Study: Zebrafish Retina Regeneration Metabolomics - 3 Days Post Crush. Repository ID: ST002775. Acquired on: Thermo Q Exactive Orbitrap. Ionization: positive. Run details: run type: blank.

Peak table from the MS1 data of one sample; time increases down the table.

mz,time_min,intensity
304.284,8.11,4.5e4
271.227,8.11,2.9e4
334.303,8.11,2.6e4
241.900,8.12,6.3e4
395.819,8.12,5.9e4
275.860,8.12,4.3e4
315.853,8.12,4.1e4
335.840,8.12,3.9e4
75.100,8.12,3.4e4
316.887,8.14,6.3e4
239.905,8.14,5.7e4
229.058,8.14,4.6e4
338.869,8.14,4.2e4
365.830,8.14,3.9e4
293.871,8.14,3.9e4
265.056,8.14,3.7e4
393.291,8.14,3.1e4
550.217,8.14,3.0e4
212.944,8.14,2.7e4
213.148,8.14,2.6e4
243.074,8.16,5.3e4
263.882,8.18,3.7e4
235.206,8.18,2.8e4
316.877,8.19,5.2e4
226.891,8.19,3.1e4
245.861,8.21,5.4e4
236.947,8.21,4.1e4
227.010,8.21,3.9e4
238.952,8.21,3.1e4
132.957,8.21,2.9e4
116.962,8.23,3.6e4
164.136,8.23,2.8e4
110.060,8.23,2.3e4
108.074,8.23,2.2e4
116.952,8.25,4.3e4
197.926,8.25,2.8e4
288.253,8.25,2.8e4
213.941,8.26,4.9e4
115.088,8.26,2.6e4
117.960,8.26,2.5e4
445.120,8.26,2.3e4
115.964,8.30,6.1e4
222.891,8.30,5.5e4
142.991,8.30,5.1e4
274.863,8.30,4.2e4
360.362,8.30,3.7e4
204.123,8.30,3.3e4
141.983,8.32,3.2e4
131.070,8.32,2.8e4
195.930,8.33,5.7e4
306.895,8.33,5.3e4
116.972,8.33,3.7e4
246.869,8.33,3.0e4
151.123,8.33,2.9e4
188.979,8.33,2.6e4
172.133,8.33,2.5e4
123.092,8.33,2.4e4
312.860,8.35,3.3e4
332.331,8.35,3.1e4
263.918,8.35,3.0e4
157.170,8.35,2.9e4
156.063,8.35,2.9e4
193.107,8.35,2.7e4
310.860,8.35,2.6e4
240.902,8.37,4.1e4
424.959,8.37,2.9e4
314.855,8.37,2.8e4
101.079,8.37,2.7e4
166.107,8.37,2.4e4
251.164,8.37,2.3e4
226.012,8.39,4.6e4
223.075,8.39,4.2e4
137.096,8.39,3.1e4
272.906,8.39,2.7e4
200.974,8.39,2.3e4
75.056,8.39,2.2e4
115.088,8.40,3.1e4
109.065,8.40,3.1e4
304.894,8.40,2.6e4
170.092,8.44,3.7e4
112.112,8.46,2.4e4
269.175,8.46,2.2e4
229.968,8.47,4.7e4
188.941,8.47,3.9e4
151.997,8.47,3.6e4
207.986,8.47,3.4e4
258.923,8.47,3.2e4
256.928,8.47,3.1e4
242.000,8.47,2.8e4
193.107,8.47,2.5e4
179.064,8.47,2.4e4
165.147,8.47,2.4e4
210.923,8.49,6.0e4
146.030,8.49,4.4e4
178.958,8.49,4.3e4
330.882,8.49,3.7e4
161.980,8.49,3.6e4
272.944,8.49,3.5e4
230.929,8.49,3.2e4
308.900,8.49,3.0e4
